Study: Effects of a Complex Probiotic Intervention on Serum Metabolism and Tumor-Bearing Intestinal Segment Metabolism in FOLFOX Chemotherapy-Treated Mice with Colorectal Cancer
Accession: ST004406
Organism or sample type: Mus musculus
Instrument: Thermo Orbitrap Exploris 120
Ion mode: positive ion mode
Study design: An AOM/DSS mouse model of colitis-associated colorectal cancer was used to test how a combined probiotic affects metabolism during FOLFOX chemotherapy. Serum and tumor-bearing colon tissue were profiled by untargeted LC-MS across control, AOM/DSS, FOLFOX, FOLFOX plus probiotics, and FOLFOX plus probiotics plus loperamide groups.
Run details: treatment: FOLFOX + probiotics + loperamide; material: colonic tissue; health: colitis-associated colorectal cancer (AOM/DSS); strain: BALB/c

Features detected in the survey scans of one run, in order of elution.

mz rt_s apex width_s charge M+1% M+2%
816.568 187 2.1e5 4 - - -
335.791 187 2.0e5 8 - - -
836.633 187 2.0e5 4 - - -
166.051 187 2.0e5 13 - - -
560.726 187 1.9e5 7 - - -
479.737 187 1.7e5 7 - - -
298.813 188 8.9e5 12 - - -
176.128 188 5.2e5 3 - - -
354.780 188 3.3e5 10 - - -
142.035 188 3.0e5 14 - - -
417.737 188 2.3e5 8 - - -
398.769 188 2.2e5 9 - - -
377.782 188 2.1e5 10 - - -
76.076 188 2.8e6 3 - - -
133.097 188 7.2e5 3 - - -
274.151 188 3.9e5 4 - - -
167.244 189 1.8e6 3 - - -
160.200 189 1.7e6 3 - - -
83.120 189 1.1e6 3 - - -
122.081 189 5.2e5 4 - - -
170.254 189 4.0e5 3 - - -
125.086 189 2.8e5 3 - - -
277.826 189 2.8e5 15 - - -
159.194 189 2.3e5 3 - - -
107.114 189 1.8e5 3 - - -
131.118 190 1.6e6 7 1 8 -
146.081 190 7.1e5 4 - - -
177.087 190 5.9e5 3 - - -
291.050 190 2.3e5 3 - - -
252.999 190 1.7e5 3 - - -
196.097 191 8.8e5 3 - - -
259.140 191 5.4e5 4 - - -
195.881 191 4.5e5 14 - - -
186.112 191 3.4e5 4 - - -
302.218 191 3.2e5 3 - - -
194.117 191 2.2e5 6 - - -
130.086 191 2.0e5 7 - - -
90.055 192 2.2e6 3 - - -
112.087 192 1.5e6 15 1 6 13
148.097 192 1.5e6 9 - - -
184.090 192 1.0e6 3 1 9 -
201.117 192 6.3e5 3 - - -
127.123 192 5.2e5 14 - - -
274.274 192 4.2e5 14 1 25 -
285.119 192 4.2e5 3 - - -
191.081 192 4.0e5 3 - - -
117.102 192 3.4e5 11 - - -
195.076 192 2.9e5 3 - - -
228.080 192 2.7e5 3 - - -
362.109 192 2.4e5 3 - - -
88.087 192 1.9e5 8 - - -
120.065 193 2.7e6 3 - - -
188.175 193 2.5e6 15 1 10 -
74.096 193 1.2e6 11 - - -
75.055 193 1.0e6 11 - - -
199.119 193 9.6e5 5 - - -
283.062 193 9.4e5 3 - - -
156.149 193 5.7e5 18 - - -
216.868 193 4.0e5 10 - - -
99.092 193 3.5e5 15 - - -
85.076 193 2.9e5 14 - - -
164.103 193 2.5e5 3 - - -
157.097 193 2.3e5 6 - - -
111.055 193 2.1e5 8 - - -
100.075 193 1.9e5 8 - - -
118.086 193 1.7e6 14 1 6 -
207.097 193 1.0e6 3 - - -
104.070 193 9.9e5 4 - - -
139.914 193 8.2e5 9 - - -
143.081 193 7.1e5 4 - - -
172.072 193 5.7e5 4 - - -
294.181 193 4.5e5 4 - - -
90.091 193 3.3e5 9 - - -
179.118 193 2.1e5 8 - - -
74.071 193 1.8e5 14 - - -
83.060 194 2.2e6 14 1 5 -
173.103 194 2.2e6 8 1 6 5
230.186 194 1.7e6 5 1 11 -
109.076 194 7.1e5 7 - - -
97.076 194 6.9e5 12 - - -
216.123 194 4.7e5 3 - - -
190.097 194 4.7e5 9 - - -
84.081 194 4.6e5 10 - - -
245.161 194 2.9e5 4 - - -
150.058 194 2.7e5 10 - - -
114.055 194 2.3e5 8 - - -
130.159 194 1.8e5 10 - - -
171.149 195 9.0e5 15 - - -
206.102 195 7.0e5 9 - - -
88.112 195 4.2e5 10 - - -
205.118 195 4.2e5 10 - - -
124.024 195 4.0e5 13 - - -
225.207 195 3.9e5 14 - - -
188.104 195 3.4e5 4 - - -
222.988 195 3.3e5 3 - - -
136.062 195 2.8e5 8 - - -
242.150 195 2.4e5 4 - - -
360.955 195 2.4e5 6 - - -
198.123 195 2.3e5 9 - - -
260.944 195 1.9e5 3 - - -
144.982 195 7.1e5 8 - - -
162.899 195 5.0e5 14 - - -
146.980 195 3.7e5 8 - - -
315.177 195 3.6e5 4 - - -
320.163 195 3.4e5 3 - - -
160.108 195 3.1e5 4 - - -
140.118 195 2.6e5 8 - - -
102.128 195 2.2e5 12 - - -
216.134 195 1.9e5 8 - - -
145.133 195 1.9e5 9 - - -
179.907 195 1.8e5 6 - - -
292.175 196 9.3e5 3 - - -
127.097 196 4.0e5 9 - - -
215.139 196 3.8e5 9 - - -
152.070 196 3.4e5 8 - - -
282.839 196 2.7e5 6 - - -
106.086 196 2.5e5 8 - - -
207.014 196 2.2e5 3 - - -
407.228 196 2.2e5 3 - - -
314.171 196 2.0e5 3 - - -
88.076 196 2.0e5 8 - - -
182.081 196 1.8e5 10 - - -
110.027 197 2.7e6 3 - - -
132.066 197 2.6e6 2 - - -
103.050 197 2.1e6 3 - - -
72.081 197 1.7e6 9 1 5 -
288.203 197 1.7e6 4 1 13 -
89.107 197 1.5e6 9 - - -
182.092 197 1.2e6 3 - - -
128.070 197 1.0e6 6 - - -
78.956 197 8.8e5 7 - - -
317.193 197 8.4e5 8 - - -
145.108 197 6.0e5 8 - - -
86.096 197 5.7e5 8 - - -
213.123 197 5.5e5 6 - - -
270.121 197 5.5e5 3 - - -
173.071 197 4.4e5 10 - - -
175.090 197 4.3e5 8 - - -
266.865 197 4.1e5 2 - - -
258.145 197 3.5e5 2 - - -
200.894 197 3.3e5 4 - - -
269.161 197 3.3e5 8 - - -
357.224 197 2.6e5 3 - - -
310.176 197 2.5e5 6 - - -
163.050 197 2.3e5 7 - - -
129.102 197 2.0e5 11 - - -
86.060 197 1.9e5 4 - - -
165.066 197 1.8e5 8 - - -
331.209 197 1.8e5 4 - - -
203.150 197 1.8e5 4 - - -
125.107 197 1.7e5 11 - - -
322.187 197 2.1e6 3 - - -
144.927 197 1.9e6 3 - - -
175.119 197 1.6e6 4 - - -
250.891 197 1.0e6 2 - - -
184.920 197 6.4e5 3 - - -
157.083 197 6.2e5 3 - - -
188.128 197 5.7e5 3 - - -
177.087 197 5.4e5 2 - - -
107.967 197 4.6e5 8 - - -
188.082 197 2.1e5 5 - - -
142.134 197 1.9e5 9 - - -
345.947 198 1.7e6 2 - - -
279.975 198 1.4e6 2 - - -
361.978 198 1.0e6 3 - - -
451.911 198 6.4e5 4 - - -
174.011 198 5.6e5 3 - - -
144.048 198 3.7e5 5 - - -
332.895 198 3.7e5 15 - - -
122.071 198 3.6e5 5 - - -
266.923 198 3.1e5 5 - - -
120.966 198 2.8e5 5 - - -
321.986 199 1.9e6 3 - - -
254.147 199 1.8e6 3 - - -
216.022 199 1.6e6 4 - - -
256.014 199 1.1e6 3 - - -
202.969 199 8.5e5 5 - - -
318.925 199 2.8e5 5 - - -
298.025 199 2.7e6 3 - - -
520.919 199 2.1e6 5 1 31 -
376.942 199 2.1e6 5 - - -
504.888 199 1.9e6 7 - - -
624.930 199 1.5e6 3 - - -
646.912 199 1.4e6 3 - - -
542.927 199 1.3e6 5 - - -
146.019 199 1.3e6 5 - - -
460.924 199 1.3e6 5 - - -
564.909 199 1.1e6 4 - - -
602.922 199 1.0e6 3 - - -
482.906 199 9.7e5 5 - - -
706.932 199 9.5e5 3 - - -
648.891 199 8.9e5 5 1 24 -
380.027 199 8.5e5 3 - - -
628.888 199 7.9e5 7 - - -
509.948 199 7.8e5 2 - - -
544.906 199 7.3e5 6 - - -
366.975 199 7.3e5 3 - - -
810.917 199 6.9e5 3 - - -
566.888 199 6.8e5 6 - - -
708.913 199 6.6e5 4 - - -
750.897 199 6.3e5 3 - - -
544.880 199 6.0e5 8 - - -
462.030 199 5.4e5 3 - - -
610.852 199 5.4e5 5 - - -
378.921 199 5.4e5 5 - - -
308.933 199 5.3e5 5 - - -
732.873 199 5.1e5 5 - - -
792.893 199 5.0e5 3 - - -
874.897 199 4.6e5 3 - - -
812.896 199 4.5e5 4 - - -
710.890 199 4.5e5 5 - - -
588.871 199 4.3e5 8 - - -
128.947 199 4.1e5 4 - - -
106.971 199 4.0e5 5 - - -
390.937 199 3.8e5 3 - - -
130.958 199 3.8e5 8 - - -
790.916 199 3.7e5 3 - - -
242.961 199 3.6e5 6 - - -
604.926 199 3.6e5 3 - - -
876.876 199 3.0e5 4 - - -
90.976 199 2.8e5 4 - - -
135.003 199 2.7e5 5 - - -
754.856 199 2.7e5 6 - - -
816.854 199 2.5e5 6 - - -
626.882 199 2.4e5 4 - - -
756.834 199 1.9e5 4 - - -
404.001 200 2.7e6 2 - - -
622.951 200 2.6e6 3 1 15 -
679.013 200 2.5e6 3 - - -
516.987 200 2.4e6 4 1 13 -
528.014 200 2.3e6 2 - - -
458.945 200 2.1e6 4 - - -
610.017 200 2.0e6 2 - - -
578.961 200 2.0e6 3 1 22 -
551.975 200 1.9e6 3 - - -
518.966 200 1.7e6 3 1 12 -
155.056 200 1.7e6 3 - - -
586.891 200 1.7e6 4 - - -
469.972 200 1.6e6 3 - - -
726.936 200 1.6e6 3 - - -
390.994 200 1.5e6 3 - - -
472.997 200 1.4e6 3 - - -
177.037 200 1.4e6 2 - - -
704.953 200 1.4e6 3 1 16 -
728.914 200 1.4e6 3 - - -
784.977 200 1.3e6 3 - - -
144.985 200 1.3e6 5 - - -
529.993 200 1.1e6 2 - - -
808.939 200 9.8e5 3 - - -
520.945 200 9.7e5 4 - - -
254.982 200 9.3e5 4 - - -
668.894 200 9.1e5 3 - - -
447.990 200 8.7e5 3 - - -
435.056 200 8.6e5 2 - - -
786.955 200 8.4e5 3 - - -
633.978 200 8.3e5 2 - - -
626.910 200 8.3e5 5 - - -
486.005 200 8.2e5 2 - - -
730.893 200 8.2e5 3 - - -
270.978 200 7.5e5 5 - - -
660.964 200 7.3e5 3 - - -
788.935 200 6.7e5 3 - - -
522.925 200 6.6e5 6 - - -
192.014 200 6.4e5 3 - - -
531.972 200 6.1e5 3 - - -
228.021 200 5.6e5 3 - - -
684.925 200 5.4e5 3 - - -
872.917 200 5.2e5 3 - - -
492.907 200 4.5e5 3 - - -
670.874 200 4.5e5 4 - - -
448.978 200 4.3e5 4 - - -
533.910 200 3.9e5 3 - - -
198.022 200 3.9e5 3 - - -
137.045 200 3.8e5 4 - - -
553.954 200 3.8e5 3 - - -
575.936 200 3.5e5 3 - - -
699.936 200 3.3e5 3 - - -
701.916 200 3.2e5 5 - - -
615.955 200 3.0e5 3 - - -
814.875 200 2.8e5 4 - - -
172.030 200 2.7e5 3 - - -
752.877 200 2.7e5 3 - - -
172.979 200 2.6e5 4 - - -
639.916 200 2.5e5 3 - - -
271.973 200 2.4e5 3 - - -
133.074 201 2.6e6 4 - - -
387.969 201 2.2e6 4 - - -
104.988 201 1.5e6 3 - - -
104.997 201 1.5e6 5 - - -
449.969 201 8.8e5 4 - - -
328.035 201 7.4e5 2 - - -
294.938 201 6.7e5 5 - - -
493.933 201 6.6e5 5 - - -
427.963 201 5.1e5 3 - - -
365.987 201 5.0e5 4 - - -
104.986 201 4.9e5 5 - - -
471.951 201 4.8e5 6 - - -
511.970 201 4.7e5 5 - - -
533.951 201 4.2e5 5 - - -
595.952 201 4.0e5 5 - - -
555.934 201 3.2e5 5 - - -
189.970 201 1.7e5 5 - - -
164.029 201 2.1e6 4 - - -
317.924 201 5.2e5 7 - - -
246.032 201 5.0e5 3 - - -
309.986 201 3.1e5 7 - - -
272.956 201 2.6e5 4 - - -
105.020 201 2.4e5 3 - - -
116.082 202 2.3e6 3 - - -
318.900 202 2.0e6 11 - - -
296.918 202 7.1e5 11 - - -
194.127 202 2.9e5 10 - - -
400.903 203 2.2e6 8 - - -
462.903 203 1.3e6 8 - - -
484.885 203 1.0e6 8 - - -
524.903 203 9.4e5 6 - - -
568.868 203 8.1e5 5 - - -
486.839 203 7.9e5 6 - - -
506.867 203 7.6e5 7 - - -
650.871 203 7.1e5 7 - - -
252.928 203 6.1e5 6 - - -
262.981 203 5.3e5 15 - - -
380.899 203 5.3e5 9 - - -
782.774 203 4.3e5 5 - - -
904.797 203 3.4e5 4 - - -
636.792 203 3.4e5 5 - - -
932.702 203 3.1e5 7 - - -
763.916 203 2.2e5 3 - - -
718.799 203 2.1e5 5 - - -
402.882 203 2.5e6 7 - - -
446.846 203 2.4e6 6 - - -
424.864 203 2.4e6 7 - - -
486.865 203 2.2e6 5 1 11 -
654.829 203 1.8e6 5 1 13 -
464.882 203 1.3e6 6 - - -
652.849 203 1.3e6 8 - - -
508.846 203 1.2e6 6 1 16 -
546.886 203 1.1e6 6 - - -
592.829 203 1.1e6 5 - - -
266.098 203 9.0e5 3 - - -
1052.758 203 9.0e5 4 - - -
614.811 203 7.8e5 5 - - -
530.828 203 7.7e5 5 - - -
698.794 203 7.4e5 5 - - -
694.847 203 6.5e5 5 - - -
590.850 203 6.4e5 6 - - -
864.784 203 6.0e5 3 - - -
760.793 203 5.4e5 4 - - -
118.061 203 5.2e5 8 - - -
358.892 203 5.1e5 5 - - -
882.815 203 4.9e5 4 - - -
674.833 203 4.6e5 5 - - -
778.828 203 4.1e5 5 - - -
1074.741 203 3.8e5 4 - - -
736.832 203 3.7e5 5 - - -
568.842 203 3.6e5 5 - - -
833.786 203 3.6e5 3 - - -
714.850 203 3.5e5 5 - - -
758.814 203 3.4e5 5 - - -
712.870 203 3.3e5 8 - - -
853.793 203 3.1e5 4 - - -
844.775 203 3.1e5 5 - - -
966.797 203 3.0e5 4 - - -
1134.761 203 2.9e5 3 - - -
796.852 203 2.8e5 5 - - -
696.814 203 2.5e5 5 - - -
811.801 203 2.4e5 4 - - -
875.776 203 2.0e5 4 - - -
438.859 203 1.8e5 9 - - -
886.767 203 1.8e5 3 - - -
632.847 204 1.8e6 5 1 22 -
570.847 204 1.7e6 5 1 16 -
548.865 204 1.5e6 5 1 14 -
526.883 204 1.3e6 6 - - -
716.830 204 1.2e6 5 1 26 -
676.811 204 1.1e6 5 - - -
462.878 204 1.1e6 9 - - -
630.868 204 9.6e5 5 - - -
738.810 204 9.2e5 4 - - -
884.793 204 9.0e5 4 1 30 -
800.810 204 7.8e5 5 1 31 -
528.849 204 7.7e5 9 - - -
552.810 204 7.0e5 5 - - -
822.794 204 6.7e5 5 - - -
798.831 204 5.7e5 5 - - -
247.004 204 4.9e5 15 - - -
125.021 204 4.6e5 3 - - -
208.938 204 4.3e5 11 - - -
692.865 204 4.3e5 3 - - -
979.766 204 4.1e5 3 - - -
895.782 204 3.7e5 4 - - -
937.774 204 3.7e5 4 - - -
820.814 204 3.6e5 3 - - -
344.984 204 3.6e5 9 - - -
426.988 204 3.1e5 9 - - -
658.775 204 2.9e5 4 - - -
880.835 204 2.8e5 4 - - -
302.974 204 2.3e5 6 - - -
1158.723 204 2.1e5 3 - - -
592.804 204 2.0e5 3 - - -
